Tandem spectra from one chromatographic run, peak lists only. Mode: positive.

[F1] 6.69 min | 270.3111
    m/z (Th)        Abund
     270.311          999
     187.221           56
     186.218          326
     184.203           41
     139.005           11
     123.078           14
     121.098            7
     114.126            7
     111.042            8
     102.126           42
      97.063            9
      85.102            9

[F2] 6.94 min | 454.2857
    m/z (Th)        Abund
     314.274          194
     313.268          999
     295.150           55
     282.275          175
     267.117           92
     251.119           53
     237.104           83
     223.091           89
     221.113           78
     209.075          151
     195.097           52
     193.081          135
     181.079           80
     161.096           59
     159.115           58
     155.006          150
     139.003           57
     137.055          110
     123.080           72
     123.038           94
      98.982           65
      97.063           72

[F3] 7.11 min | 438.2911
    m/z (Th)        Abund
     420.278           55
     364.254          103
     295.148           64
     284.291          243
     267.284          240
     267.116           67
     266.281          999
     253.143           51
     251.123           53
     235.126           61
     209.113           64
     209.075           97
     207.094           61
     193.080           87
     178.091           52
     163.074           51
     133.100           50
     123.082           99
     123.041           69
     121.100           54
     121.062           70
      97.064           84

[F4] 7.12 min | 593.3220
    m/z (Th)        Abund
     591.402           94
     591.295           39
     339.136           40
     303.158           54
     302.154          222
     301.150          999
     299.138           51
     295.143           46
     293.136           50
     237.106           57
     211.091           46
     209.075           78
     197.077           65
     195.099           41
     183.060           50
     181.080           91
     180.100          442
     179.065           49
     137.055           65
     123.078           39
     123.040          107
      97.064           63

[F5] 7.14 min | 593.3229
    m/z (Th)        Abund
     591.394          127
     591.302           48
     365.130           62
     329.151           40
     323.142           44
     303.159           64
     302.154          198
     301.150          999
     299.135           41
     295.109           38
     253.135           49
     251.120           92
     237.105           74
     209.075           68
     197.075           47
     195.098           54
     181.099           49
     181.081           60
     180.100          402
     137.057           44
     123.079           57
     123.039          121

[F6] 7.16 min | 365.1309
    m/z (Th)        Abund
     365.131          999
     363.172           98
     309.131           63
     307.145           59
     291.154           74
     277.173           82
     235.093           77
     223.092           69
     207.098           57
     193.083           50
     191.063           70
     181.078           45
     179.065          122
     163.070           71
     157.014           52
     153.048           55
     139.004           46
     124.046           50
     123.079          124
     113.059           50
     105.032           82
      97.065          105

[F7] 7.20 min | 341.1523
    m/z (Th)        Abund
     339.143           95
     249.108           73
     209.076          372
     207.099          106
     183.060          148
     181.081          121
     171.031           59
     163.074          918
     157.013           64
     139.006          135
     137.096          125
     123.079          144
     123.040          133
     121.097           55
     121.059           63
     113.059           68
     109.063           70
     106.038           94
     105.032          999
      97.064          117
      95.049           65
      91.054           56

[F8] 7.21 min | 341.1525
    m/z (Th)        Abund
     341.150           70
     249.111           59
     211.089           43
     209.077          163
     193.080           91
     183.059           88
     165.051           59
     163.073          761
     137.095           89
     135.081           60
     125.057           53
     123.114           54
     123.078          100
     123.039           74
     121.099           56
     119.083           64
     111.078           54
     109.097           62
     105.032          999
      99.042           52
      97.065           43
      95.049           53

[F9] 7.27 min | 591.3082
    m/z (Th)        Abund
     591.314           48
     466.226           94
     341.154           43
     329.154          112
     327.130           43
     311.144           45
     303.165          162
     302.155          209
     301.152          999
     299.135           97
     271.113           63
     255.114           79
     251.119           58
     237.107           47
     209.076           53
     197.076           80
     181.101           52
     181.082           95
     180.100          396
     137.057           49
     123.078           55
     123.040          128

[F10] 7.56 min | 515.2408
    m/z (Th)        Abund
     513.259          263
     295.150          225
     267.118          310
     255.116          250
     253.102          227
     251.125          241
     237.107          380
     223.091          330
     209.075          607
     197.077          596
     195.097          329
     183.062          374
     181.082          519
     179.102          203
     179.064          251
     177.085          250
     165.050          197
     137.093          202
     137.055          549
     123.079          276
     123.041          999
      99.042          251

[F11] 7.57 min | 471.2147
    m/z (Th)        Abund
     283.115          298
     281.135          539
     267.118          580
     265.102          291
     255.114          280
     253.141          279
     253.107          260
     237.109          290
     223.094          401
     209.078          988
     207.094          261
     197.077          390
     193.083          274
     183.065          225
     181.082          421
     165.048          242
     139.005          253
     123.078          633
     123.040          999
     109.103          242
     109.067          282
      97.064          425

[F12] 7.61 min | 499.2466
    m/z (Th)        Abund
     499.253          104
     497.313          999
     295.148          127
     267.116          119
     255.117          224
     253.140          114
     251.122          108
     237.108          193
     235.124          106
     223.094          109
     211.094          103
     209.075          233
     197.077          297
     195.098          193
     193.081          132
     181.081          240
     179.104          106
     137.056          225
     123.079          184
     123.040          180
     121.061          131
      97.067          101

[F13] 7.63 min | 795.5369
    m/z (Th)        Abund
     795.535          999
     793.408           21
     461.238           12
     425.214           14
     419.186           14
     413.173           13
     381.188           16
     329.152           18
     327.172           13
     311.148           15
     295.149           15
     267.121           13
     255.118           20
     251.125           12
     211.089           13
     209.079           23
     197.076           24
     195.098           16
     181.081           19
     179.065           13
     137.055           38
     123.039           29

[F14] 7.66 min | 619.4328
    m/z (Th)        Abund
     619.434          999
     558.013           62
     541.003           14
     540.001          175
     477.983           56
     475.987           29
     455.984           34
     415.971           26
     413.971           25
     393.966           34
     373.962           11
     351.954           16
     331.950           11
     329.155           15
     291.937           11
     289.937           12
     255.115           11
     209.075           16
     197.079           11
     181.081           11
     137.057            9
     123.040           16

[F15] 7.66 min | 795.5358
    m/z (Th)        Abund
     795.536          999
     793.370           11
     459.217           12
     401.173           14
     399.195           11
     329.152           11
     323.144           12
     293.134           11
     283.113           11
     269.139           11
     255.119           22
     253.105           11
     237.108           14
     209.077           17
     197.079           20
     195.097           24
     193.081           12
     181.080           15
     179.067           12
     137.055           22
     123.081           12
     123.040           22

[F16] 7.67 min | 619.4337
    m/z (Th)        Abund
     619.433          999
     558.010           48
     541.003           19
     540.001          143
     477.984           45
     475.991           28
     457.982            8
     455.981           25
     415.966           20
     413.973           17
     395.965            8
     393.968           31
     351.956           13
     331.950           14
     329.954            7
     329.155           12
     255.118            8
     209.076           12
     197.077           11
     181.082           12
     123.078            9
     123.040           14

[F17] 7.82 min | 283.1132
    m/z (Th)        Abund
     281.134          481
     223.128          292
     209.074          269
     179.102          300
     163.076          216
     161.095          226
     149.095          340
     139.003          201
     137.096          606
     125.057          277
     123.078          999
     123.043          229
     121.100          433
     113.057          211
     111.079          234
     111.043          325
     109.100          564
     107.085          231
     101.061          229
      97.100          196
      97.064          949
      95.083          352

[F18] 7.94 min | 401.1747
    m/z (Th)        Abund
     399.303          999
     399.192           93
     329.159           55
     271.114           80
     267.117           55
     255.123          194
     211.092           75
     209.079           91
     197.076          153
     183.061          130
     181.084           55
     139.073          121
     137.096          100
     123.079          117
     123.039          169
     113.061           66
     111.079           52
     109.100           58
     109.064          146
      99.043          162
      97.064          147
      95.085           99

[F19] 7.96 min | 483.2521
    m/z (Th)        Abund
     483.256          661
     481.262          584
     295.149          684
     293.170          359
     283.112          349
     267.116          566
     253.140          358
     251.127          512
     237.109          925
     235.128          347
     223.092          490
     209.076          877
     197.076          447
     193.083          442
     183.059          406
     181.081          747
     179.102          460
     177.088          410
     137.056          361
     125.058          424
     123.079          591
     123.041          999

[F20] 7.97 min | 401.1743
    m/z (Th)        Abund
     399.305          999
     399.205          120
     271.110           79
     255.120          245
     209.076          120
     197.076          207
     193.081          107
     181.083          152
     175.111           85
     165.051          100
     151.074           77
     137.059          215
     123.116          127
     123.082          135
     123.040          338
     119.085           83
     113.061           80
     109.063           79
     107.084           84
     101.060           81
      97.064          179
      95.086          114

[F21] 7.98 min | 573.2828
    m/z (Th)        Abund
     571.268          377
     329.157          527
     327.139          383
     325.159          301
     313.161          318
     311.145          288
     295.142          430
     269.133          303
     267.116          442
     255.118          586
     251.123          297
     237.104          300
     211.091          359
     209.076          515
     197.077          798
     195.098          561
     193.082          373
     183.061          290
     181.081          531
     137.056          343
     123.040          999
      97.064          299

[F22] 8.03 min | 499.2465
    m/z (Th)        Abund
     499.240          248
     309.161          346
     295.151          249
     283.113          228
     267.116          272
     255.118          430
     253.139          330
     253.104          256
     251.123          241
     251.082          228
     237.147          264
     237.109          481
     223.095          337
     209.080          325
     197.078          313
     183.063          305
     181.082          633
     179.103          236
     179.066          249
     123.079          357
     123.040          999
     113.059          232

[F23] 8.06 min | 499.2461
    m/z (Th)        Abund
     497.272          245
     369.180          212
     311.141          274
     283.115          305
     267.119          233
     255.118          520
     253.102          368
     251.123          248
     251.085          215
     237.108          375
     209.077          419
     197.076          389
     195.097          399
     181.082          568
     179.065          255
     177.086          244
     149.097          244
     139.073          220
     137.055          470
     123.081          476
     123.040          999
      97.065          203

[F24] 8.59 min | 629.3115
    m/z (Th)        Abund
     369.188          243
     341.155          458
     329.156          732
     325.160          368
     323.144          387
     313.160          237
     295.150          269
     295.114          223
     255.121          350
     237.110          443
     223.094          281
     211.092          242
     209.077          708
     197.077          511
     195.097          263
     193.081          322
     183.062          288
     181.081          485
     138.063          246
     137.056          502
     123.080          305
     123.042          999

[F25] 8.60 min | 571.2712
    m/z (Th)        Abund
     569.293          265
     329.156          562
     325.159          321
     311.145          386
     295.113          192
     269.134          192
     267.121          415
     255.119          305
     251.126          210
     237.108          320
     223.092          254
     211.092          211
     209.077          410
     197.077          390
     195.099          272
     193.084          298
     183.062          281
     181.081          694
     139.074          195
     137.056          430
     123.080          265
     123.041          999

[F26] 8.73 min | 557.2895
    m/z (Th)        Abund
     557.292          226
     329.158          230
     311.145          325
     295.116          321
     267.118          336
     255.118          224
     253.142          208
     251.126          264
     237.110          456
     235.127          275
     223.094          242
     221.115          227
     209.077          345
     197.078          445
     195.098          507
     193.083          306
     181.082          594
     179.067          227
     163.073          206
     137.057          493
     123.041          999
     121.063          230

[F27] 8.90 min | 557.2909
    m/z (Th)        Abund
     557.293          345
     555.276          355
     329.156          325
     313.160          350
     295.115          359
     267.120          461
     255.120          346
     253.103          396
     251.123          433
     237.109          390
     235.129          343
     211.093          379
     209.077          325
     197.079          469
     193.082          333
     183.062          320
     181.083          859
     179.067          292
     137.095          293
     137.057          561
     123.081          322
     123.041          999

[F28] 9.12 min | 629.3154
    m/z (Th)        Abund
     627.306          287
     341.157          409
     329.157          612
     325.160          294
     323.144          216
     313.162          279
     311.147          357
     295.150          273
     283.113          226
     267.121          267
     255.119          289
     253.141          267
     251.125          226
     239.125          250
     237.109          394
     209.077          356
     197.077          316
     195.099          321
     193.085          251
     181.084          437
     137.059          337
     123.041          999

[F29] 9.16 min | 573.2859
    m/z (Th)        Abund
     573.294          440
     571.315          381
     329.157          862
     327.141          253
     325.162          344
     313.160          317
     311.147          293
     267.119          339
     255.120          550
     253.137          263
     253.104          275
     237.110          631
     223.094          367
     221.115          273
     209.077          403
     197.078          508
     195.099          405
     181.083          828
     137.057          483
     123.081          391
     123.042          999
      97.065          303

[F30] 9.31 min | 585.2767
    m/z (Th)        Abund
     341.157           40
     329.155          103
     323.144           44
     313.158           32
     311.144           43
     300.141          217
     299.139          999
     271.146           38
     267.120           43
     255.122           44
     237.110           74
     223.095           39
     209.079           79
     197.077           62
     195.099           58
     183.061           49
     181.083           53
     179.067           34
     139.073           47
     137.057           69
     123.041          110
      97.065           34

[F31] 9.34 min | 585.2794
    m/z (Th)        Abund
     585.286           78
     341.155           99
     329.157          255
     325.160          111
     323.144           83
     313.164           85
     300.141          177
     299.138          999
     281.135           95
     267.119          123
     255.122          127
     237.107          114
     223.092           92
     209.080          164
     197.077          109
     195.099           99
     193.083           80
     181.083          152
     179.069          111
     137.057           95
     123.080           82
     123.042          211

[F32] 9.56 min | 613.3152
    m/z (Th)        Abund
     611.331          321
     357.153          268
     353.155          271
     341.154          633
     329.158          999
     323.146          325
     313.161          420
     311.150          344
     295.153          352
     295.113          293
     255.119          377
     253.106          285
     251.125          421
     237.112          589
     223.092          425
     209.078          669
     197.079          302
     193.083          292
     181.084          837
     137.057          406
     123.080          426
     123.041          738

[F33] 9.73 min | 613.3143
    m/z (Th)        Abund
     341.158          520
     329.156          909
     323.145          389
     313.161          367
     311.148          628
     309.166          474
     309.129          388
     295.150          440
     267.120          553
     255.120          358
     253.103          487
     251.124          449
     237.110          467
     235.131          346
     209.079          772
     197.078          733
     195.098          404
     193.084          390
     181.084          532
     137.057          653
     123.080          333
     123.041          999

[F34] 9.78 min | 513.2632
    m/z (Th)        Abund
     513.265          336
     511.245          350
     325.164          318
     311.143          307
     295.147          321
     283.263          288
     271.115          305
     267.119          669
     256.264          316
     255.119          323
     237.109          458
     223.094          424
     209.080          604
     197.078          588
     195.099          364
     193.084          399
     181.083          872
     179.105          341
     137.057          318
     123.080          460
     123.041          999
      97.065          303

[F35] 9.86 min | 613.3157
    m/z (Th)        Abund
     613.310          274
     341.155          446
     329.157          639
     313.162          335
     311.146          539
     309.128          329
     295.151          417
     293.134          352
     255.121          541
     251.088          273
     237.109          403
     235.130          309
     223.095          317
     209.079          545
     197.078          345
     195.100          574
     193.083          344
     183.062          302
     181.084          719
     179.066          296
     137.057          391
     123.041          999

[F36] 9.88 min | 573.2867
    m/z (Th)        Abund
     571.469          842
     571.289          265
     329.158          999
     313.163          347
     311.145          457
     295.150          507
     283.114          286
     271.115          330
     269.136          342
     255.120          654
     253.103          346
     237.107          546
     209.078          414
     197.078          737
     195.098          676
     193.084          337
     183.063          324
     181.084          821
     179.069          380
     137.057          712
     123.080          363
     123.042          878

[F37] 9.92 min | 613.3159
    m/z (Th)        Abund
     341.155          345
     329.155          742
     323.145          350
     311.145          453
     307.151          339
     295.149          606
     293.135          354
     267.121          334
     255.120          596
     253.103          412
     251.124          360
     237.109          581
     223.094          367
     209.078          668
     197.080          494
     195.100          475
     193.084          373
     181.082          720
     179.105          394
     165.090          336
     137.057          531
     123.041          999

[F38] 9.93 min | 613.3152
    m/z (Th)        Abund
     613.322          385
     611.335          456
     341.155          497
     329.157          999
     323.145          390
     313.163          430
     311.145          492
     295.150          602
     255.120          616
     251.126          446
     237.110          735
     223.094          491
     209.078          928
     197.078          554
     195.101          777
     193.082          631
     183.064          393
     181.083          908
     179.067          400
     137.056          684
     123.080          590
     123.041          928

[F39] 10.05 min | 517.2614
    m/z (Th)        Abund
     517.263          280
     515.445          999
     515.364          270
     515.278          181
     295.148          184
     267.120          247
     255.118          678
     253.104          182
     251.125          179
     237.111          294
     223.093          224
     209.077          251
     197.078          440
     195.099          353
     181.083          599
     179.066          208
     177.089          271
     169.085          189
     137.056          357
     123.080          397
     123.041          735
      97.065          296

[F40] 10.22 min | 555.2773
    m/z (Th)        Abund
     555.277          337
     553.291          427
     311.144          474
     295.153          346
     295.114          380
     293.138          317
     267.118          348
     255.119          471
     251.125          361
     237.110          606
     235.129          319
     223.092          388
     209.078          598
     197.076          671
     195.098          530
     193.083          436
     181.084          604
     179.105          345
     137.057          490
     123.081          579
     123.042          999
     121.062          316

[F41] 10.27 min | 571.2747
    m/z (Th)        Abund
     329.157          898
     325.162          327
     313.161          522
     311.146          538
     295.148          335
     267.120          397
     255.121          557
     253.106          429
     237.109          555
     223.092          315
     211.095          324
     209.078          629
     197.079          693
     195.099          456
     193.084          411
     183.063          315
     181.083          780
     179.105          310
     179.067          357
     137.058          579
     123.080          445
     123.042          999

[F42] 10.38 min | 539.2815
    m/z (Th)        Abund
     537.261          186
     295.150          293
     295.114          270
     293.137          214
     282.279          999
     279.119          222
     267.118          181
     251.124          247
     237.108          500
     223.094          201
     221.113          225
     209.079          233
     195.100          271
     193.083          234
     181.083          459
     179.104          192
     137.057          216
     124.088          197
     123.116          199
     123.080          373
     123.042          636
      97.065          198

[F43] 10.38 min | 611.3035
    m/z (Th)        Abund
     609.333          684
     341.155          500
     329.155          502
     323.146          414
     311.147          410
     309.132          377
     307.152          403
     295.151          420
     267.120          367
     255.119          667
     253.104          313
     251.125          419
     237.109          628
     209.077          443
     197.078          386
     195.099          466
     193.083          410
     181.084          632
     137.057          399
     123.079          543
     123.042          999
      97.066          342

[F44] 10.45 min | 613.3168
    m/z (Th)        Abund
     611.325          316
     353.155          359
     341.159          608
     329.157          980
     325.160          363
     313.163          328
     311.147          532
     295.152          448
     267.121          310
     255.121          465
     253.103          308
     251.124          380
     237.110          618
     209.079          734
     197.078          497
     195.099          627
     193.085          388
     181.083          946
     177.087          287
     137.057          424
     123.080          403
     123.042          999

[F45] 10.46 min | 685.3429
    m/z (Th)        Abund
     385.184          558
     381.187          457
     369.187          563
     367.173          332
     341.157          418
     329.156          867
     323.144          547
     311.147          423
     295.151          340
     255.120          779
     237.109          379
     235.128          345
     209.080          589
     197.078          703
     195.098          556
     193.085          406
     183.061          462
     181.085          516
     137.057          435
     123.080          458
     123.041          999
      97.066          412

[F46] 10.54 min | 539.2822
    m/z (Th)        Abund
     295.150          288
     283.281          216
     282.280          999
     281.294          164
     267.119          186
     255.121          197
     237.111          308
     235.131          202
     223.093          206
     209.078          255
     195.100          284
     193.082          198
     181.083          292
     179.067          163
     137.095          156
     137.058          213
     124.086          304
     123.080          283
     123.042          459
     121.062          172
     109.101          165
      97.065          204

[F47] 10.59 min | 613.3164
    m/z (Th)        Abund
     341.157          482
     329.156          899
     325.164          450
     323.149          364
     313.162          376
     311.147          483
     309.130          460
     295.154          508
     255.119          460
     251.128          322
     237.107          593
     223.094          431
     209.079          564
     197.079          524
     195.100          546
     193.082          394
     181.083          653
     179.105          375
     137.058          450
     124.087          350
     123.080          480
     123.041          999

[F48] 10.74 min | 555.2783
    m/z (Th)        Abund
     555.274          340
     553.291          305
     309.127          393
     295.153          526
     277.141          311
     255.121          559
     251.126          358
     237.111          467
     235.132          421
     223.094          431
     197.078          600
     195.098          547
     193.084          389
     181.083          472
     179.105          373
     139.074          308
     137.058          681
     124.086          710
     123.081          513
     123.042          999
      99.045          325
      97.065          319

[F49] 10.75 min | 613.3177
    m/z (Th)        Abund
     613.325          367
     341.156          381
     329.157          999
     323.145          413
     311.145          499
     309.130          371
     295.151          545
     255.120          606
     237.107          393
     209.077          606
     197.082          377
     195.100          618
     193.084          501
     183.062          410
     181.083          674
     163.072          310
     139.075          317
     137.056          642
     124.086          433
     123.081          794
     123.042          920
      97.065          433

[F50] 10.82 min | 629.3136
    m/z (Th)        Abund
     627.532          720
     341.161          317
     329.157          999
     323.143          273
     311.146          288
     267.119          303
     255.119          345
     253.139          277
     237.110          336
     223.092          285
     209.077          385
     197.078          321
     195.099          466
     193.083          334
     183.063          295
     181.085          437
     179.103          270
     139.073          242
     137.057          431
     124.087          331
     123.080          497
     123.041          515

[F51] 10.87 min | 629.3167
    m/z (Th)        Abund
     627.532          388
     329.156          999
     325.161          422
     323.148          284
     313.160          261
     311.147          322
     295.151          269
     265.104          274
     255.120          510
     237.109          350
     211.096          420
     209.078          410
     197.079          493
     195.099          310
     181.083          558
     179.104          301
     139.075          291
     137.056          393
     124.086          512
     123.080          703
     123.041          814
      97.065          355

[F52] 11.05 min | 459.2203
    m/z (Th)        Abund
     255.119          721
     197.078          388
     195.100          213
     183.062          216
     181.083          310
     179.104          227
     165.092          250
     155.107          225
     153.090          261
     139.077          197
     137.096          331
     137.057          331
     124.087          555
     123.080          999
     123.042          616
     115.075          301
     113.061          212
     109.101          222
     109.065          208
     107.085          240
      99.044          297
      97.065          483

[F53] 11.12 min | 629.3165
    m/z (Th)        Abund
     629.314          205
     341.159          237
     329.156          999
     327.176          211
     325.162          267
     311.143          233
     295.150          221
     267.122          234
     255.122          445
     237.109          409
     209.077          606
     197.080          508
     195.097          272
     183.062          274
     181.083          341
     137.057          335
     124.087          383
     123.081          682
     123.042          776
     113.060          253
      99.045          207
      97.065          272

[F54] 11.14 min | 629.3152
    m/z (Th)        Abund
     629.320          283
     343.173          246
     341.158          391
     329.156          999
     313.162          477
     311.146          261
     309.134          252
     295.151          283
     255.119          440
     237.110          267
     235.132          228
     209.076          348
     197.078          411
     181.085          334
     179.068          225
     137.095          315
     137.057          452
     124.086          457
     123.081          786
     123.042          398
     113.059          357
      99.045          318

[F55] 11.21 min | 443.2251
    m/z (Th)        Abund
     443.225          177
     255.120          361
     251.122          224
     237.108          359
     197.078          469
     193.084          275
     183.061          215
     181.085          329
     177.087          194
     169.089          181
     139.076          204
     137.096          379
     125.091          210
     124.087          999
     124.047          166
     123.080          924
     123.042          337
     113.060          237
     109.101          220
     109.065          212
     107.087          209
      97.064          379

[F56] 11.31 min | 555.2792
    m/z (Th)        Abund
     553.289          238
     329.156          189
     323.147          207
     255.120          285
     237.110          333
     235.132          276
     209.078          231
     197.078          353
     195.098          321
     193.082          237
     181.084          417
     179.106          222
     179.067          205
     165.052          229
     138.062          229
     137.058          276
     125.095          206
     124.087          999
     123.081          617
     123.042          637
     109.102          221
      97.065          252

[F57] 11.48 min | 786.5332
    m/z (Th)        Abund
     664.457          120
     663.452          368
     608.397          210
     607.391          465
     552.331          149
     551.330          426
     496.268           88
     495.266          363
     443.227           74
     387.201          105
     369.185           67
     311.147           71
     255.122           76
     253.104           76
     237.108           69
     197.078           89
     181.083          116
     125.090           71
     124.087          999
     123.082           75
     123.041           81
     115.074           64

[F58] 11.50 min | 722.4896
    m/z (Th)        Abund
     686.440           64
     685.435          209
     665.461           75
     664.454          336
     663.452          626
     609.396           87
     608.393          342
     607.389          854
     553.335           55
     552.332          289
     551.327          999
     496.268          317
     495.265          835
     440.208           51
     439.202          173
     329.156           72
     311.149           41
     255.118           50
     179.105           57
     123.080           49
     123.041           68
     115.075           44

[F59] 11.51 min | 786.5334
    m/z (Th)        Abund
     665.457           44
     664.455          172
     663.453          357
     608.392          169
     607.392          442
     553.331           49
     552.329          148
     551.328          434
     496.271           97
     495.265          288
     439.204           44
     387.195           45
     255.119           65
     237.110           56
     197.078           41
     181.083           57
     137.056           67
     125.090           85
     124.087          999
     123.080           58
     123.042           54
     122.095           67

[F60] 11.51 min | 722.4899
    m/z (Th)        Abund
     686.437           69
     685.435          229
     665.461           63
     664.457          289
     663.450          598
     609.397           73
     608.395          427
     607.390          999
     553.335           82
     552.332          433
     551.328          961
     497.270           55
     496.270          339
     495.265          913
     440.207           65
     439.202          181
     383.141           34
     329.157           29
     255.120           31
     181.085           53
     123.080           48
     123.042           35

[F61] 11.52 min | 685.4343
    m/z (Th)        Abund
     685.436          999
     683.592           31
     387.199           34
     385.183           42
     381.191           41
     343.178           30
     341.160           48
     329.155           50
     325.164           29
     311.146           29
     255.119           32
     251.126           30
     237.106           48
     209.079           49
     197.079           29
     181.084           56
     179.104           41
     137.057           52
     124.087           35
     123.079           64
     123.042           52
      97.063           31

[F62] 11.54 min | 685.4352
    m/z (Th)        Abund
     685.435          999
     369.186           42
     329.156          104
     327.145           30
     311.146           37
     295.154           34
     267.119           37
     255.120           63
     253.103           33
     251.125           31
     237.109           58
     209.077           47
     197.079           56
     195.099           58
     193.083           37
     177.089           36
     169.086           32
     137.057           64
     124.085           37
     123.080           42
     123.041           55
     109.102           35

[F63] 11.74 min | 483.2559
    m/z (Th)        Abund
     483.253          136
     481.266          158
     293.134           88
     237.110          300
     235.131          156
     223.095           93
     209.079          134
     197.077          125
     195.099          151
     193.083          101
     181.081          208
     177.089          101
     165.089          115
     139.072          147
     137.095          193
     125.090          144
     124.087          999
     123.081          313
     123.043          338
     111.080           94
     109.100          113
      97.065          159

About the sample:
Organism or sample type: Homo sapiens
MS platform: maXis
Material: feces (swab extract)
Extract: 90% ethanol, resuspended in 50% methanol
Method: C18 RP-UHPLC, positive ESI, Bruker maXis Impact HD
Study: feeding study
Keywords: human, fecal, swab wash test
MassIVE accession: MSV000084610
